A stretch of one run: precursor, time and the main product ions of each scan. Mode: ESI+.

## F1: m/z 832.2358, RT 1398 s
mz;Int.
147.065;16
149.045;25
221.084;51
225.043;12
239.095;10
266.999;15
281.051;56
285.009;13
299.061;24
341.017;29
355.069;100
359.028;13
400.984;13
415.036;24

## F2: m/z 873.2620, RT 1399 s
mz;Int.
268.174;13
269.191;7
270.227;5
563.415;6
564.492;6
597.614;7
689.488;6
790.419;10
813.476;100
814.637;84
835.821;10
836.750;7
837.740;9
843.391;6

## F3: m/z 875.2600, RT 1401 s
mz;Int.
184.030;32
255.001;6
550.297;7
587.358;7
601.351;10
750.483;9
795.724;10
814.138;10
815.643;100
816.548;75
832.520;8
838.636;10
845.692;19
857.683;19

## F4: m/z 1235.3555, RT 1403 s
mz;Int.
280.888;9
327.093;8
341.097;30
342.082;13
355.025;22
357.056;13
371.096;14
429.188;35
430.176;19
526.342;10
835.695;14
874.995;8
1187.044;100
1200.700;13

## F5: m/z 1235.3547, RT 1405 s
mz;Int.
281.171;27
282.131;61
355.183;48
430.067;21
503.299;29
820.927;37
821.703;23
828.208;37
829.649;58
840.742;69
841.773;32
932.799;26
1184.964;34
1186.201;100

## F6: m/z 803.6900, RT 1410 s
mz;Int.
184.017;100
184.988;18
185.997;3
784.621;12
785.620;6

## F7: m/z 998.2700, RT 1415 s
mz;Int.
147.064;1
163.060;3
207.069;4
221.083;2
223.063;3
237.079;100
238.080;23
239.076;14
281.050;3
311.096;5
341.018;3
359.025;2
419.025;1
740.371;1

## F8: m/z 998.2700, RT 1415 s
mz;Int.
237.010;100
238.085;19
238.944;19
281.015;6
310.974;11
312.075;5
354.934;5
371.043;4
372.113;4
373.000;6
428.999;7
431.091;4
503.953;4
609.083;4

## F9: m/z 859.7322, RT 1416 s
mz;Int.
184.003;23
385.249;10
386.299;11
474.328;53
475.377;71
574.457;22
618.609;21
800.510;15
801.526;12
823.760;12
824.718;11
829.766;100
830.596;20
841.629;52

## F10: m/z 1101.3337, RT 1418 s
mz;Int.
149.044;2
163.060;5
207.032;2
207.068;6
208.069;1
221.084;2
223.063;6
225.043;2
237.079;100
238.079;22
239.075;14
281.051;3
311.097;6
312.098;2

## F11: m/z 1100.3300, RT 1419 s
mz;Int.
237.008;17
237.979;2
311.031;4
354.996;2
607.087;3
681.057;2
755.140;4
756.179;2
828.552;2
829.233;11
830.148;5
1050.756;42
1051.368;100
1052.013;80

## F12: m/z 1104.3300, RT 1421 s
mz;Int.
163.060;7
207.030;2
207.069;6
208.067;2
223.064;5
225.048;2
237.079;100
238.079;38
239.075;36
240.077;6
241.071;2
311.099;4
312.096;2
313.095;3

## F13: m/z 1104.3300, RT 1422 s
mz;Int.
237.070;5
238.036;2
239.014;3
313.110;1
831.228;2
832.135;2
833.093;6
1040.990;1
1054.260;21
1055.082;100
1055.737;2

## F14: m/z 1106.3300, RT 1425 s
mz;Int.
163.060;5
189.903;4
207.067;5
209.065;6
223.063;7
224.064;5
227.039;4
237.079;100
238.079;62
239.075;67
240.075;19
241.072;11
311.101;4
1091.252;7

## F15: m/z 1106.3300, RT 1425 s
mz;Int.
237.098;3
237.992;2
239.093;3
759.185;1
832.235;1
833.225;3
834.149;2
835.109;3
1055.196;4
1056.347;19
1057.177;100

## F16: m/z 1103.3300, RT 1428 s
mz;Int.
163.059;7
207.068;4
223.063;6
237.079;100
238.080;35
239.075;20
281.052;3
311.097;5
321.377;4
357.230;3
515.426;3
558.437;3
1006.125;3
1019.833;3

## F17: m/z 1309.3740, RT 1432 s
mz;Int.
267.011;11
340.946;12
355.088;61
355.955;18
429.146;26
430.148;20
431.089;18
446.150;8
447.096;9
503.936;13
837.563;10
1037.553;7
1259.885;27
1261.002;100

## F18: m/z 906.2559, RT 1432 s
mz;Int.
147.065;22
149.045;34
184.073;46
207.032;20
221.084;74
225.043;28
281.051;58
299.061;24
341.017;91
355.069;100
359.028;43
400.984;20
415.036;19
429.088;31

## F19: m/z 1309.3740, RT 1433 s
mz;Int.
299.769;12
341.088;15
355.212;100
356.068;18
429.137;33
429.982;14
445.515;13
446.177;12
503.036;18
1244.320;11
1259.722;49
1260.384;65
1270.638;12
1274.150;49

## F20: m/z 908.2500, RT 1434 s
mz;Int.
147.065;37
149.044;57
221.084;100
225.043;35
281.051;75
299.061;32
341.017;88
342.017;39
343.015;48
355.069;95
356.070;47
357.067;51
359.028;37
429.088;31

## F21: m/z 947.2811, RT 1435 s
mz;Int.
764.566;26
810.699;22
827.562;31
852.447;27
864.702;100
886.763;45
889.737;58
897.570;46
902.698;33
911.007;52
911.608;87
917.075;41
929.872;29
930.635;26

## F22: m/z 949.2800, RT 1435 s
mz;Int.
445.194;5
764.830;6
809.506;8
816.762;9
863.666;100
864.567;57
866.625;5
888.475;6
889.441;20
890.537;16
891.436;12
911.432;7
912.539;14
940.630;8

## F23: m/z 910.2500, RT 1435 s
mz;Int.
147.065;41
149.044;72
221.084;100
222.085;50
223.080;54
281.050;57
283.048;48
341.016;71
342.017;47
343.015;95
355.069;68
356.070;61
357.067;94
361.025;46

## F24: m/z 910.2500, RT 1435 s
mz;Int.
283.075;14
341.078;16
341.978;14
343.091;31
355.131;32
356.029;28
357.025;50
358.051;18
359.104;17
429.003;40
430.043;42
431.026;100
432.055;53
433.114;35

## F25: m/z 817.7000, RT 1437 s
mz;Int.
184.016;100
184.992;23
185.987;6
798.593;9
799.635;13

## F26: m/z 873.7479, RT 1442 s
mz;Int.
184.005;55
268.105;64
594.356;23
635.335;37
644.450;23
689.970;55
749.676;26
789.532;100
814.645;40
815.747;35
837.715;64
838.632;28
855.604;72
856.449;57

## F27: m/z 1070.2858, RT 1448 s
mz;Int.
236.975;100
238.061;31
311.108;18
312.047;6
355.001;17
356.040;7
370.990;10
385.121;6
429.133;9
430.149;6
445.061;5
459.167;6
607.010;5
608.198;5

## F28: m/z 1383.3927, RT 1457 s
mz;Int.
281.049;10
282.024;7
340.868;19
355.008;44
356.109;37
429.096;65
430.030;9
502.986;7
1318.275;13
1333.385;10
1334.672;42
1335.278;100
1349.131;16
1365.988;14

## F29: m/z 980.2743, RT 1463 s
mz;Int.
147.065;28
149.045;50
207.032;26
221.084;81
225.043;36
239.095;17
266.999;19
281.051;100
299.061;41
341.017;94
355.069;73
359.028;39
415.036;38
429.088;20

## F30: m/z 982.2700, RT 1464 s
mz;Int.
147.065;39
149.045;63
221.084;90
225.042;38
281.051;100
282.051;34
299.061;40
341.017;83
342.017;30
343.015;29
355.069;55
356.070;27
357.067;25
359.028;32

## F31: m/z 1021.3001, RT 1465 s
mz;Int.
576.407;42
725.497;52
824.738;36
839.554;55
851.734;59
882.381;43
906.549;48
918.543;64
936.028;59
936.760;93
939.823;67
945.785;40
962.078;100
963.645;65

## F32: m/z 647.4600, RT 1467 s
mz;Int.
147.032;1
291.096;2
329.179;3
347.135;8
385.215;13
403.270;1
423.229;1
441.250;100
442.164;1
479.249;2
535.347;3
591.373;33
628.623;1
629.613;2

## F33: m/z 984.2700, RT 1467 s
mz;Int.
280.927;92
281.957;60
282.949;79
341.027;41
342.967;35
356.031;36
356.995;59
429.004;46
429.968;40
431.004;100
431.981;50
504.021;43
505.026;91
505.973;37

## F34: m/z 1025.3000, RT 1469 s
mz;Int.
437.518;11
661.966;15
851.568;100
852.992;10
865.547;13
869.355;21
885.722;25
909.750;46
912.125;16
965.695;49
967.494;13
989.890;9
996.855;20
1007.112;12

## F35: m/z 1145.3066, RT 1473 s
mz;Int.
136.141;6
165.199;6
237.079;100
238.080;18
239.076;11
253.966;7
264.006;6
311.101;7
311.318;6
327.805;6
688.967;6
869.583;6
936.554;6
1088.476;6

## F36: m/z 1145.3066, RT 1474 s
mz;Int.
237.019;100
237.984;22
281.021;16
310.951;35
355.086;32
357.086;14
371.110;15
385.163;15
386.223;13
429.071;21
430.007;22
461.059;15
1113.116;17
1114.132;15

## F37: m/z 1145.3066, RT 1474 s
mz;Int.
237.001;100
238.058;27
280.964;17
311.028;31
355.016;41
356.046;14
371.156;24
385.067;14
429.095;26
430.069;23
445.190;16
504.004;13
607.223;13
1112.340;13

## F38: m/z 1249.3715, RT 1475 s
mz;Int.
176.986;4
207.070;7
223.061;6
237.079;100
238.080;15
239.076;10
281.049;5
311.097;6
354.318;4
356.419;4
455.395;4
576.245;4
779.799;4
1035.424;4

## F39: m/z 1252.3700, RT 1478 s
mz;Int.
387.084;1
758.790;1
906.324;1
907.176;2
979.269;3
980.306;3
981.207;5
1189.255;2
1201.160;3
1202.645;50
1203.271;100

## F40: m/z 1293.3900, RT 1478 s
mz;Int.
383.159;23
820.221;41
1041.839;84
1099.577;49
1102.013;18
1209.138;100
1238.065;17
1252.978;19

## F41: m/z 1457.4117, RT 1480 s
mz;Int.
340.973;13
354.965;54
355.967;18
370.939;11
428.977;34
430.018;41
503.066;17
1022.018;10
1111.283;9
1124.592;11
1408.195;25
1409.083;100
1422.708;29
1423.352;21

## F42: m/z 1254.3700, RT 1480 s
mz;Int.
981.278;4
982.379;3
983.227;2
1202.911;2
1204.475;32
1205.278;100
1206.052;2
1236.798;1

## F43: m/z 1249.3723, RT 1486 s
mz;Int.
125.928;6
207.069;9
209.981;7
223.064;7
237.079;100
238.080;26
311.095;9
405.412;6
639.384;7
672.183;6
713.895;6
799.516;6
800.242;6
1117.200;6

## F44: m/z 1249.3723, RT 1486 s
mz;Int.
311.135;1
681.201;1
756.363;2
903.472;3
904.272;3
977.254;2
978.292;6
1164.960;2
1186.367;2
1198.168;4
1199.399;23
1200.246;100
1200.991;1
1230.573;1

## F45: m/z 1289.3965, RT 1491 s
mz;Int.
654.427;29
759.687;51
841.276;43
1158.519;26
1168.805;35
1172.906;47
1206.809;62
1225.463;27
1229.921;60
1230.834;53
1231.748;28
1254.281;40
1271.905;77
1272.679;100

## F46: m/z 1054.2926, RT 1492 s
mz;Int.
147.065;37
149.045;61
207.032;32
221.084;97
225.043;42
281.051;100
282.051;34
299.061;43
341.017;75
342.018;29
355.069;94
356.069;44
359.028;31
415.037;30

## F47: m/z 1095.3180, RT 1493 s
mz;Int.
465.280;60
813.598;90
814.464;28
837.734;48
878.806;35
941.685;35
964.585;100
979.569;31
1010.566;60
1011.493;53
1036.723;26
1047.725;59
1077.613;67
1078.728;52

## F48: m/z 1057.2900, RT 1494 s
mz;Int.
147.065;37
149.044;64
221.084;100
222.084;34
225.042;35
281.051;81
282.051;43
283.047;34
299.060;35
341.017;55
342.017;34
355.069;79
356.069;58
357.067;45

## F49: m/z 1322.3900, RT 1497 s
mz;Int.
311.069;2
355.011;1
607.092;2
681.135;2
755.134;2
829.079;2
903.065;1
977.176;4
1051.038;13
1271.368;1
1272.589;37
1273.222;100
1273.858;1

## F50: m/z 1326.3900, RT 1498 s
mz;Int.
154.178;4
163.061;5
175.946;4
207.067;5
223.063;7
237.079;100
238.080;24
239.075;25
311.096;6
313.391;4
382.734;4
415.087;4
443.092;4
499.048;4

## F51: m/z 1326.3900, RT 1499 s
mz;Int.
608.083;1
756.177;1
758.219;1
831.439;1
906.341;1
981.288;2
1053.204;5
1054.228;4
1055.246;5
1275.228;2
1276.442;27
1277.219;100
1278.015;2

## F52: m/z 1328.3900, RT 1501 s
mz;Int.
980.922;1
981.846;2
1055.312;4
1056.240;2
1057.165;4
1265.240;1
1277.557;5
1279.093;100
1279.909;1

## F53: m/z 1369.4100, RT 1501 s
mz;Int.
429.093;97
430.012;58
487.092;53
878.284;68
934.764;48
976.679;53
1088.681;48
1177.619;70
1253.486;100
1279.858;53
1305.429;58
1310.110;93
1351.058;48
1352.954;70

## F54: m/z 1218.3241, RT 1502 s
mz;Int.
280.963;26
311.034;37
311.977;35
340.930;27
341.997;24
355.015;100
356.066;56
371.042;56
429.030;60
429.985;46
446.082;22
682.066;21
830.224;29
1101.210;22

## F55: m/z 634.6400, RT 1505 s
mz;Int.
252.268;10
253.272;12
254.275;4
264.268;74
265.271;100
266.280;33
268.299;2
282.279;18
283.282;25
284.287;7
368.388;13
369.391;3
616.636;26
634.644;6

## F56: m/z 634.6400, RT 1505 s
mz;Int.
253.180;2
264.216;59
265.196;66
266.195;27
282.170;9
283.191;9
284.202;5
368.292;7
369.301;6
603.560;9
604.532;11
614.692;3
615.613;66
616.526;100

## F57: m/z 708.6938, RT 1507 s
mz;Int.
409.379;4
411.311;8
435.391;4
621.618;3
632.672;57
649.061;3
650.592;100
654.603;3
663.468;4
671.964;3
673.521;6
690.000;6
690.627;11
691.411;11

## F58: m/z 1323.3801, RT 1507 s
mz;Int.
311.203;1
672.639;16
673.626;30
674.626;14
979.294;2
1052.707;4
1053.376;3
1261.340;1
1273.229;2
1275.096;100

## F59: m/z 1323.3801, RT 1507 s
mz;Int.
199.910;6
207.069;9
237.079;100
238.081;21
320.788;6
428.968;5
673.625;11
759.606;6
845.153;6
948.299;7
1043.135;6
1091.640;5

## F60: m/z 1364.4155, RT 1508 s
mz;Int.
672.813;29
997.676;90
1108.948;95
1156.833;58
1162.486;67
1164.826;26
1250.855;58
1276.115;29
1281.903;29
1288.095;59
1303.994;100
1329.848;33
1347.946;75
1348.633;83

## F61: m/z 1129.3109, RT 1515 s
mz;Int.
147.065;31
149.045;53
207.032;34
221.084;100
225.042;40
266.999;27
281.050;79
285.009;28
299.061;37
341.017;68
342.018;25
355.069;66
356.070;29
359.027;34

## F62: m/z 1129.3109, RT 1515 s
mz;Int.
147.065;36
149.044;58
207.032;34
221.084;100
225.042;41
266.999;32
281.050;93
282.051;28
299.061;39
341.017;88
342.018;35
355.069;80
356.070;35
359.027;40

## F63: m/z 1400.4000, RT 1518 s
mz;Int.
207.070;7
223.063;9
225.055;5
229.134;5
237.079;100
238.080;34
239.076;20
301.171;4
375.659;5
552.422;5
669.625;5
841.488;4
1112.261;5
1265.080;5

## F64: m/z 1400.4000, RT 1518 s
mz;Int.
371.069;1
831.321;1
905.286;2
981.147;1
1055.212;2
1127.346;2
1128.379;3
1129.211;6
1336.326;1
1349.306;4
1350.488;23
1351.223;100
1351.989;2

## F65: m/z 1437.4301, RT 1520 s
mz;Int.
467.172;21
848.421;17
1069.925;49
1152.636;100
1350.223;34
1352.832;76
1370.834;40
1386.064;28
1390.800;42
1391.979;93
1406.411;40
1418.714;78

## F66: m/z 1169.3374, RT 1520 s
mz;Int.
515.355;24
834.971;41
854.908;10
880.738;19
996.562;42
1085.666;65
1114.693;30
1152.521;100
1153.227;25

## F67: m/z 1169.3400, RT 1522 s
mz;Int.
349.307;20
832.665;33
916.535;18
982.526;18
1007.701;18
1079.833;19
1084.735;22
1088.121;21
1108.821;26
1109.826;69
1111.938;31
1117.921;26
1151.156;41
1151.797;100

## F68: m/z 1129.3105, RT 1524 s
mz;Int.
147.065;38
149.045;68
207.032;38
221.084;100
225.042;48
266.999;32
281.051;89
285.010;30
299.061;43
341.017;81
342.017;33
355.069;88
356.069;30
359.028;33

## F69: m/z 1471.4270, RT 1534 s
mz;Int.
340.675;1
504.277;1
534.042;2
830.381;3
978.326;2
1110.757;1
1183.048;2
1198.639;2
1199.380;2
1200.315;10
1348.407;3
1421.142;17
1422.272;100

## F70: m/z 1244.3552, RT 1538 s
mz;Int.
1137.521;100
1187.656;69
1209.923;61
1226.810;32
1227.687;59

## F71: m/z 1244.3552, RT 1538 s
mz;Int.
895.666;22
1102.834;47
1112.807;100
1126.765;34
1129.272;44
1131.856;78
1184.257;64
1207.930;27
1208.794;32
1210.858;20
1224.705;16
1225.980;80
1227.036;87

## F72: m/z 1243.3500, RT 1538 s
mz;Int.
520.641;7
895.716;4
948.680;8
965.632;5
1066.229;4
1100.582;8
1110.820;4
1158.747;6
1186.288;7
1188.781;11
1205.589;12
1211.611;10
1224.900;89
1225.937;100

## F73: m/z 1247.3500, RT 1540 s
mz;Int.
1064.726;18
1131.892;37
1148.029;12
1188.881;15
1209.028;37
1211.819;38
1229.979;100

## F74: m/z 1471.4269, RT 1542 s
mz;Int.
312.286;4
354.941;2
682.124;1
977.342;3
977.996;2
1127.325;6
1199.312;6
1201.275;19
1331.020;1
1421.704;4
1422.721;49
1423.354;100
1453.783;3
1455.171;3

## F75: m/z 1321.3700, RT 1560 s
mz;Int.
311.244;32
919.422;22
925.881;16
948.735;17
1159.800;38
1239.863;19
1265.886;48
1268.974;12
1289.093;10
1302.881;62
1303.962;100

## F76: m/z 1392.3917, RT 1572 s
mz;Int.
873.752;24
1332.849;39
1347.175;74
1370.993;100
1375.849;30

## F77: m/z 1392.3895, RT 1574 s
mz;Int.
371.384;11
1154.884;18
1327.805;31
1329.966;13
1333.118;44
1362.737;14
1364.557;17
1374.956;41
1390.844;100

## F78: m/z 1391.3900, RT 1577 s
mz;Int.
789.362;13
889.536;21
1237.125;22
1326.140;100
1329.722;19
1331.778;44
1354.792;32
1356.897;68
1358.783;33
1372.907;51
1374.016;60

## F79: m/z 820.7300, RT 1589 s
mz;Int.
520.360;28
521.406;54
522.405;77
523.379;76
546.422;24
547.399;41
548.420;31
549.408;35
574.421;32
575.401;44
577.441;20
602.491;29
603.453;43
803.621;100

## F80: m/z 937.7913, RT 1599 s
mz;Int.
603.552;9
651.480;13
657.468;7
664.525;8
804.650;7
854.261;6
876.799;16
877.676;93
878.532;7
879.742;10
888.864;7
919.944;12
920.702;10
937.782;100

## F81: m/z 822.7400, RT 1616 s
mz;Int.
521.467;32
522.473;95
523.465;100
524.495;16
547.493;20
548.498;65
549.511;99
550.492;81
551.487;98
576.526;40
577.519;55
579.553;24
605.549;21
805.678;55

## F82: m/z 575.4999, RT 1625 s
mz;Int.
135.043;15
149.082;16
163.079;16
175.124;12
237.257;14
239.238;37
245.233;28
263.201;65
265.266;14
313.291;39
319.278;90
339.280;12
501.470;20
575.506;100

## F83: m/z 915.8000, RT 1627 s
mz;Int.
586.654;34
599.527;19
611.476;100
619.569;23
633.408;36
635.557;35
645.512;45
647.370;44
648.539;23
659.413;33
673.553;27
855.788;31
897.923;38
898.781;39

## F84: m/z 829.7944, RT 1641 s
mz;Int.
95.085;9
109.101;4
111.115;4
225.219;9
272.296;5
383.138;4
444.768;4
484.871;4
523.471;47
560.783;5
570.545;100
612.555;4
787.966;4
794.475;5

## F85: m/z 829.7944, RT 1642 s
mz;Int.
523.450;43
524.356;7
570.491;100
571.261;17
812.714;4

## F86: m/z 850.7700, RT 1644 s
mz;Int.
549.455;33
550.426;100
551.413;97
575.447;18
576.456;65
577.434;84
578.469;43
579.429;52
603.483;4
604.490;14
605.459;20
815.706;2
832.699;2
833.634;34

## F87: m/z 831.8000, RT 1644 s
mz;Int.
501.456;2
523.443;12
524.432;35
525.417;35
549.437;7
570.519;26
571.538;85
572.490;100
574.732;1
575.427;16
577.456;6
603.433;5
813.685;3
814.669;10

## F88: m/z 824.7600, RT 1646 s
mz;Int.
522.464;3
523.457;22
524.453;58
525.436;61
549.518;27
550.485;84
551.455;100
552.484;23
553.473;23
577.506;8
578.495;35
579.506;45
607.600;2
807.702;17

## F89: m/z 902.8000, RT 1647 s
mz;Int.
339.314;1
340.247;1
601.478;33
602.486;100
603.466;91
604.476;41
605.458;33
629.535;1
866.717;2
867.789;9
884.713;21
885.703;67

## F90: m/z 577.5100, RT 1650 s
mz;Int.
135.018;18
137.058;11
149.041;13
239.180;47
247.168;26
263.190;16
264.223;15
265.201;100
313.221;27
314.246;10
319.214;19
320.213;25
321.231;19
503.404;12

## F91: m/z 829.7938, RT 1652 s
mz;Int.
95.085;7
97.101;1
109.101;5
111.117;1
121.101;2
123.117;3
135.117;2
137.132;2
225.221;11
254.286;2
272.296;7
299.257;2
523.471;47
570.546;100

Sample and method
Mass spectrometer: LTQ Velos ETD
Method: LC-MS/MS lipidomics, positive mode
Run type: pooled QC
Title: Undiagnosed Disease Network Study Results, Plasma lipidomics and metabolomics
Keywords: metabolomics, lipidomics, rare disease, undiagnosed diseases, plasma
